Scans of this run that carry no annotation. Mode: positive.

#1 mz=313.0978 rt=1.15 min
strong (>30%): 144.9103 178.1141 227.1314 237.1776 239.1129 243.0022 253.1156 258.2094 267.0627 275.1154 277.1468 289.1468 291.0864 295.1699 296.0783 297.1930
medium (5-30%): 136.8386 167.9906 209.1664 248.1156 251.0846 294.0699

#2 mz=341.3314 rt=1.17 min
strong (>30%): 109.0760 111.0971 121.1625 149.1104 154.1467 163.0289 178.0003 222.9596 232.1156 233.9593 248.0847 249.2045 253.1157 266.2406 285.0857 297.0220 300.0531 307.0869 309.0220 313.9607 325.2405 325.9911

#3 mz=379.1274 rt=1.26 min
strong (>30%): 159.0577 171.0394 197.0432 207.9975 211.1090 252.1991 253.2072 293.1180 309.2708 317.0533 337.1595
medium (5-30%): 145.0487 157.1764 203.1396 209.1402 241.1477 251.1994 272.1469 287.9906 296.0373 329.8657 333.9451

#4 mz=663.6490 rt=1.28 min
strong (>30%): 551.2841 552.2316 607.2717
medium (5-30%): 219.9594 285.1159 326.8369 332.3698 336.1174 495.2643 495.5338 496.1434 497.2106 524.9858 549.2356 551.6927 552.4424 595.9963 602.8385 608.4199 643.8654 644.5065 648.3644

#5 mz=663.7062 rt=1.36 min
strong (>30%): 551.2911 552.2991 607.3096
medium (5-30%): 198.0217 331.3709 334.1750 495.1156 496.1581 496.3473 497.1300 595.9858 600.9861 602.0829 607.4911 608.1508 608.4361 625.7164 628.8351 645.8088
weak (<5%): 557.5217 566.0843 625.9343

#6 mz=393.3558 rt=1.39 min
strong (>30%): 268.1241 323.0597 376.2384 377.2135
medium (5-30%): 153.8967 168.0841 168.9308 241.1469 249.1738 251.1426 254.1156 274.0219 297.9592 302.9882 305.1038 305.3700 305.9905 314.1469 333.0233 335.2433 351.2415 390.3657

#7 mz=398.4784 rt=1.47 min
strong (>30%): 145.1148 172.1783 200.0529 217.9906 268.8661 271.0701 279.0841 296.0608 310.1303 316.2722 351.0219 353.1517 364.2005 365.0220 371.1483 376.8981 379.0122 379.2770 379.7960 380.0204 381.1489 382.1683

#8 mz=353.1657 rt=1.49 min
strong (>30%): 140.9906 175.1155 205.1057 215.8971 231.2092 256.8655 261.2407 282.9514 307.7100 317.2406 331.9918 334.0715 335.1089 336.1110
medium (5-30%): 119.9998 202.0840 257.9333 291.8030 306.9249 309.0532 312.0782 332.2477

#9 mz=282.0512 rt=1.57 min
strong (>30%): 147.0697 177.2003 247.1948 263.2684 265.2391
medium (5-30%): 111.0798 125.0344 133.0218 135.1375 148.1057 157.0530 170.0216 180.0843 191.2024 196.0217 227.1156 230.1156 245.0820 246.9343 248.2157 262.1404 264.0599

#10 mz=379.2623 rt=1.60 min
strong (>30%): 115.1017 159.0597 171.1463 197.1151 199.1064 239.1639 253.1263 293.1647 295.1568 309.2592 360.0581
medium (5-30%): 157.0416 223.1031 224.0218 245.2100 251.0333 252.2259 271.2409 288.3348 297.2689 306.1925 334.0036

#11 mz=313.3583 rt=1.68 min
strong (>30%): 103.0586 109.1426 121.0868 215.2619 257.1110 267.1281 276.9635 283.9980 294.1468 294.9929 295.9901 296.3062 297.1388 309.9598
medium (5-30%): 105.0972 125.1468 133.0530 137.0938 151.0531 226.0530 269.0857 295.2076

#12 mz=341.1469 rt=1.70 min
strong (>30%): 109.0871 111.0309 123.0335 149.0842 162.9224 164.0529 196.0532 215.1410 238.0217 239.0218 247.1424 285.2719 294.8022 300.0223 311.0297 313.3038 314.1022 321.0504 322.8997 323.9266 324.2085 325.0081

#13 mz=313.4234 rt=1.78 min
strong (>30%): 109.0923 120.9908 123.0806 165.1157 166.0844 172.2094 181.1092 216.1781 225.1157 253.1463 257.2360 269.1363 270.1165 270.7100 293.9207 296.2215
medium (5-30%): 116.9905 137.0647 169.0839 175.1155 241.9908 284.9902

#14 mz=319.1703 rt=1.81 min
strong (>30%): 211.0284 301.0496
medium (5-30%): 209.0154 211.9779 223.0954 241.1163 247.1189 265.1061 283.0805 299.1965 302.0780
weak (<5%): 174.9290 255.0221 300.2581 301.3084

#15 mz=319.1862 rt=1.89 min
strong (>30%): 210.9830 301.0490
medium (5-30%): 167.0220 241.0589 246.9871 265.0479 283.0630 299.1115 300.1433 302.0517
weak (<5%): 206.9539 251.0530 266.0751 266.9289 271.1155

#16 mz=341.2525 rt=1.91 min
strong (>30%): 123.0574 135.0982 137.1482 150.8969 181.1450 205.2333 210.0846 227.0530 235.8966 247.1524 262.0535 267.1165 277.2719 285.3035 296.2656 297.2255 311.9520 321.3684 321.9935 322.2286 322.8991 323.1504

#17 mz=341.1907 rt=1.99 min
strong (>30%): 108.9974 137.0872 139.1470 151.0677 227.0531 247.1911 260.9282 267.9905 282.3170 285.3345 310.1162 312.0844 314.0218 321.2717 322.0088 322.2560 322.8419 323.0531 329.2421
medium (5-30%): 109.9006 296.0220 324.1019

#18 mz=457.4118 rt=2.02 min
strong (>30%): 425.1682
medium (5-30%): 268.1089 338.2499 426.1649 439.1653

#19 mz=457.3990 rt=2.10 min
strong (>30%): 425.1564
medium (5-30%): 323.2374 338.1318 426.1847
weak (<5%): 281.1006 438.9958 439.2225

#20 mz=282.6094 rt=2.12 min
strong (>30%): 247.1355 265.2166
medium (5-30%): 120.9904 128.1469 132.9940 139.1143 149.1771 159.9280 161.1779 167.2078 177.0243 181.2033 184.1808 184.8345 192.9906 221.1154 227.2095 241.1159 244.9914 247.2914 248.0548 254.9521

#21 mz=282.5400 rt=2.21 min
strong (>30%): 247.1991 265.1511
medium (5-30%): 107.1192 111.0832 115.0844 121.1099 125.0957 135.0330 138.1154 163.1977 171.1778 177.1872 191.1238 205.2413 223.0403 234.9914 248.1725 262.9202 265.7764 266.1343 268.2094 268.9283

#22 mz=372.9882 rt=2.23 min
strong (>30%): 313.0711
medium (5-30%): 129.0778 258.8530 310.1434 314.0768 344.0182 355.0532
weak (<5%): 238.1602 263.1913 289.1469 355.4389

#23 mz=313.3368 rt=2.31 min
strong (>30%): 109.0962 150.9593 163.9594 169.1093 204.8345 211.8969 237.1347 257.1240 283.8659 293.8453 294.2450 295.0836 296.0732 296.2948
medium (5-30%): 102.0436 110.9914 137.1154 163.0529 221.2582 226.0866 250.0531 291.2094

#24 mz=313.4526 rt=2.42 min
strong (>30%): 109.1101 123.0859 125.0432 133.9592 169.0717 172.2014 189.1045 200.9593 282.9280 295.1727 296.9595 298.0222 300.0530
medium (5-30%): 111.0842 112.8967 164.2096 173.1430 230.0431 251.8654 277.1784 281.9595 296.1693

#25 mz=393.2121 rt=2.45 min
strong (>30%): 196.1688 251.0840 268.1428 359.0939 375.3708 376.1127 376.3562
medium (5-30%): 140.1156 165.0845 191.1467 198.0219 198.9928 239.1177 252.2092 259.8660 267.0697 268.9514 269.2744 331.9906 363.9958 374.7404 377.2588

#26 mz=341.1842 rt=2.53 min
strong (>30%): 125.1159 163.2001 259.9405 267.0149 269.2110 279.8657 280.1806 282.3378 293.9758 294.9905 296.0527 313.0801 321.1916 322.1215 323.8957 324.2534
medium (5-30%): 189.1467 198.9595 248.8967 297.8365 312.2402 338.2355

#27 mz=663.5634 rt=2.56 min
strong (>30%): 495.2621 551.2355 607.2847
medium (5-30%): 304.0848 496.1013 496.3911 522.0217 549.1470 550.2408 552.1815 590.2096 608.2727 608.4894 609.3478 623.2171 644.3050 645.2897 658.6296
weak (<5%): 489.0845 552.3531 601.1497 602.7407

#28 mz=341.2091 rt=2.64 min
strong (>30%): 111.0524 133.1156 219.0530 265.2075 266.2737 276.8029 296.1967 303.2092 318.9279 321.1780 322.1156 328.9622
medium (5-30%): 117.1258 128.0531 130.9901 263.2266 269.1229 288.0220 297.1155 314.1079 320.6781 322.9961

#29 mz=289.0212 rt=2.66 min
strong (>30%): 211.0171 271.0384
medium (5-30%): 193.0534 209.1086 217.2202 219.0216 220.8654 223.1469 235.0532 241.0287 250.9906 253.1396 268.8026 269.0842 270.0219 270.2487
weak (<5%): 176.0844 188.9286 198.0201 225.0218 253.8971 267.0452

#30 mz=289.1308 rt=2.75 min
strong (>30%): 211.0577 243.0967 270.9744
medium (5-30%): 163.2092 175.0666 177.0527 188.0839 204.0218 204.9900 216.0219 225.1660 226.9591 228.0215 234.9646 241.0544 243.9588 252.9909 261.1124 268.8715 269.9624 271.1678 285.8432

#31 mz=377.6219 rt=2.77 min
strong (>30%): 143.0532 159.0108 171.0470 198.0219 199.2404 251.0679 251.2746 253.1349 293.2447 360.0268 361.0753
medium (5-30%): 163.1617 177.0215 197.0976 211.0221 223.1057 235.0033 252.2046 279.1450 309.2406 323.1468 359.1539

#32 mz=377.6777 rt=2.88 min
strong (>30%): 146.9879 157.0658 159.1281 160.1416 171.0092 197.0255 203.0186 251.0888 280.2093 287.2093 332.1062 332.9473 357.9047 358.9641 360.1860
medium (5-30%): 199.0502 253.1751 318.0255 319.8980 330.0067 358.0608 360.9593

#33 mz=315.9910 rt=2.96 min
strong (>30%): 117.1213 123.1051 184.0621 215.9281 297.1992 299.0931
medium (5-30%): 103.0972 115.1070 128.0754 144.0531 158.0208 210.8814 212.2104 219.0843 226.0218 229.1781 255.1607 256.9987 269.9515 286.0744 291.8947 296.0510

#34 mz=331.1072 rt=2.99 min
strong (>30%): 313.1817
medium (5-30%): 169.0623 190.0535 314.1951
weak (<5%): 172.9309 255.1969 283.9601 311.0917

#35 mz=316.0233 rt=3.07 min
strong (>30%): 102.1050 169.0076 285.9594 296.1046 297.1772 297.8691 299.1146
medium (5-30%): 123.0998 145.9794 163.1441 179.0532 185.9907 198.1781 213.9909 226.1337 271.1782 287.1470 288.2090 295.2413 298.2035 299.3744 313.9358

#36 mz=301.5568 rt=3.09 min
strong (>30%): 168.9808 283.0762 284.0551
medium (5-30%): 146.0217 169.1034 170.0009 258.9589 265.0104 274.1467 277.8031 282.1169 283.3483
weak (<5%): 146.8961 189.0843 209.9597

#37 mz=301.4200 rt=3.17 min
strong (>30%): 283.0675
medium (5-30%): 147.1469 169.0641 282.0064 284.0776
weak (<5%): 274.0219

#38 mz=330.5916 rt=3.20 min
strong (>30%): 313.1075
medium (5-30%): 169.0513 267.0086 268.0453 285.1072 313.3349
weak (<5%): 197.0973

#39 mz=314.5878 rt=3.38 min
strong (>30%): 169.0483 225.8665 296.1859
medium (5-30%): 109.1249 133.1064 144.9282 149.0842 151.1653 170.0737 197.1983 203.0214 225.1103 227.0836 228.9278 255.7300 257.2317 268.1007 277.9084 278.2154 295.0240 296.9108 307.8352

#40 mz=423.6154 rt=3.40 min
strong (>30%): 141.0885 226.0773 232.9456 235.9905 253.9678 273.2411 281.0853 299.0843 310.1208 338.2185 350.9064 361.9463 380.1155 381.7965 394.0405 404.0244 404.2185 405.1057 405.3508 405.9001 406.1458 407.2003

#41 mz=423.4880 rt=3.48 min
strong (>30%): 282.1492 284.8754 315.0847 332.8659 336.0758 343.9918 358.8393 362.8976 370.0855 379.1295 386.1834 387.0798 404.0327 405.1935 407.1382
medium (5-30%): 229.9278 237.2087 334.0530 337.0829 343.4256 393.0844 402.9604

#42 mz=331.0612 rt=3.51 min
strong (>30%): 313.1141
medium (5-30%): 169.0646 267.1033 284.1245 285.1127 312.1141 313.3453 314.2651
weak (<5%): 113.0746 139.0843 225.1024 231.0161 286.1382 316.2028

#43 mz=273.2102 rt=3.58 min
strong (>30%): 195.0673 244.9769 253.9928 255.0975
medium (5-30%): 107.1386 173.0843 177.1471 197.0096 200.8969 201.1243 205.0530 209.0330 212.9280 223.1155 225.7740 229.0446 230.0216 243.1469 252.9375 254.2285 256.0531 261.0531

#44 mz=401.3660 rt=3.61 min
strong (>30%): 133.0479 176.8093 177.0857 207.1438 251.1304 295.1066 310.0758 313.0804 357.1174 382.0244 383.1563
medium (5-30%): 145.0242 147.1163 181.1224 195.0757 221.0532 238.9913 252.2036 295.2455 339.1335 384.1049 391.1155

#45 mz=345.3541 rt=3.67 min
strong (>30%): 313.0833
medium (5-30%): 169.0439 314.0838 327.0815

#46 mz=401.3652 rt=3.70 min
strong (>30%): 133.0779 144.9887 177.0823 189.0334 195.0934 251.1049 313.1728 357.2105
medium (5-30%): 163.0468 170.9971 178.0408 206.9783 214.9769 225.0266 295.1148 322.6606 339.2008 341.1517 370.0433 383.1173 384.1250 385.1912

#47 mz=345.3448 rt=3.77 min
strong (>30%): 313.0553
medium (5-30%): 169.0440 314.0620 327.0646

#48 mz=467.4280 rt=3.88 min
strong (>30%): 423.1533 448.1556
medium (5-30%): 237.8970 259.8656 276.0844 281.0544 317.1243 333.8343 334.0827 335.0723 361.1249 379.0953 405.1708 405.4032 406.0398 421.1414 422.0254 431.0984 449.0533 449.3561 450.1064 451.1394

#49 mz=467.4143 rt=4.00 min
strong (>30%): 273.0199 317.1674 405.0492 406.0056 423.2326 424.1917 448.1234 449.0652 449.2744 450.1682 451.1512
medium (5-30%): 196.8345 332.0645 335.0380 363.1647 367.0954 408.0243 415.0539 431.1282 445.3896 447.1793 448.3592

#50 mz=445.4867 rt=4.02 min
strong (>30%): 133.0697 177.0503 183.1083 215.0569 401.1596 426.2324 427.1180 428.2756 429.1815
medium (5-30%): 145.0443 189.0858 195.0971 221.0671 251.0832 295.1071 313.0925 315.1620 339.1865 357.0858 402.2730 411.2849 425.1256

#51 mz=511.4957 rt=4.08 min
strong (>30%): 335.0724 379.1397 416.3357 449.1660 449.4671 467.2771 468.2210 480.9905 493.0461 494.2335
medium (5-30%): 228.0531 322.1466 340.1155 361.0577 362.1155 405.2087 420.0533 423.1779 456.1931 465.9229 476.0218 492.2116

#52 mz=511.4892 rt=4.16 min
strong (>30%): 405.1106 447.1096 452.0237 467.2440 492.0793 493.1609
medium (5-30%): 250.2128 270.0844 304.3018 351.9297 363.9280 371.0972 376.1781 380.0416 408.2405 432.1781 434.0844 449.5257 456.4596 465.0859 475.0550 494.0730

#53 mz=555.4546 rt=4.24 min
strong (>30%): 423.1014 511.1989 512.1935 536.1129
medium (5-30%): 260.8342 271.9281 335.1381 344.1468 347.0218 380.3034 405.1557 430.0843 445.0848 474.4345 491.2716 493.1093 494.2091 498.1779 519.5841 537.1510 537.3097 547.7097

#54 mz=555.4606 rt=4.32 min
strong (>30%): 334.9905 342.1521 425.1017 480.9286 491.0756 493.2253 511.2640 521.1782
medium (5-30%): 301.0841 301.9592 368.9912 405.1474 449.1299 465.0198 490.1486 513.2506 514.9906 517.5552 536.9093 537.1531 538.1874 539.2146

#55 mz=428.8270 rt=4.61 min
strong (>30%): 410.3452 412.2439 413.2496
medium (5-30%): 145.0819 150.0997 173.0851 179.1381 206.2236 392.1965 411.3393 414.1805 426.2847
weak (<5%): 165.1815 207.0948 212.0843 225.0466 267.0591 340.2281 394.3630 400.3257

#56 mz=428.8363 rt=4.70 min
strong (>30%): 410.2642 412.2847 413.2663
medium (5-30%): 129.0476 147.1426 206.1662 211.0551 225.1918 250.1214 356.2000 358.2513 359.1895 368.2741 380.2495 384.2496 386.1747 394.2879 409.1451 409.3504 411.2363 414.3702 415.3660

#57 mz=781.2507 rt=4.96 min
strong (>30%): 495.0166 537.9755 621.3052 622.3630 622.5762 623.4852
medium (5-30%): 496.0190 536.9816 538.9706 540.0670 556.0202 558.4110 560.2030 562.2927 562.7135 562.9645 565.0157 566.1047 621.7553 621.9971 622.7739 762.8911

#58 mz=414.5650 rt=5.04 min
strong (>30%): 126.1529 195.0939 206.1407 343.2618 396.3470 397.2643 398.2957
medium (5-30%): 115.1147 141.0441 145.1224 157.0989 159.0996 169.0381 181.0423 209.0769 221.0397 235.1152 251.1893 354.3297 382.2930 384.2051 399.3068

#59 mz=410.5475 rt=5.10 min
strong (>30%): 380.2925 392.2727 394.3551 395.1777 395.3676
medium (5-30%): 134.9906 136.1082 142.0264 150.1521 157.1452 165.0322 169.0417 178.0585 183.1140 185.0702 199.1384 208.2593 209.1789 249.0532 265.0647 393.2904 396.1748

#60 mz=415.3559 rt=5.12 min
strong (>30%): 343.2060 396.2638 397.1450 398.2251 413.2843
medium (5-30%): 126.0719 145.1791 157.0956 169.0422 176.0151 225.1701 232.9675 243.0530 251.1206 326.2093 354.1505 354.9283 385.4216 395.0566 399.0770 399.3208 406.1270

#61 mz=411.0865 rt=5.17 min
strong (>30%): 394.2906 396.2387 397.2572
medium (5-30%): 122.1156 131.0806 143.1140 145.0079 147.1849 159.0159 169.0321 178.2126 182.1516 195.0474 206.1127 233.2715 249.1134 324.1882 334.1464 338.1380 382.2497 392.2882 395.3159

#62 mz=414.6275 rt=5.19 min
strong (>30%): 343.2690 396.3123 398.2924 399.2798 412.2834
medium (5-30%): 126.1540 131.1024 142.1003 143.0918 145.1209 155.0850 157.1030 159.0907 169.1113 171.0956 197.1295 211.1266 253.1866 344.2963 355.2229 397.3218 410.3167

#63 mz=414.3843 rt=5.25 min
strong (>30%): 343.1989 396.2443 397.3267 398.2890
medium (5-30%): 117.0218 128.0365 142.1044 143.0866 145.1479 154.0773 155.1778 158.9787 168.2094 178.0844 223.1161 344.2813 389.9279 396.3587 399.1163 399.4442 400.2268 412.2851

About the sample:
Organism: Fungi
Instrument: amaZon X
Preparation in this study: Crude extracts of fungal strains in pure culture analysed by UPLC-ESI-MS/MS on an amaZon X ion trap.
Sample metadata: material: crude extract of pure fungal culture; method: UPLC-ESI-MS/MS, amaZon X; setting: root endosphere isolate
Project: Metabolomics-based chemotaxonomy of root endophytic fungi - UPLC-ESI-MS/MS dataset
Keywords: Endophytes, Fungi
MassIVE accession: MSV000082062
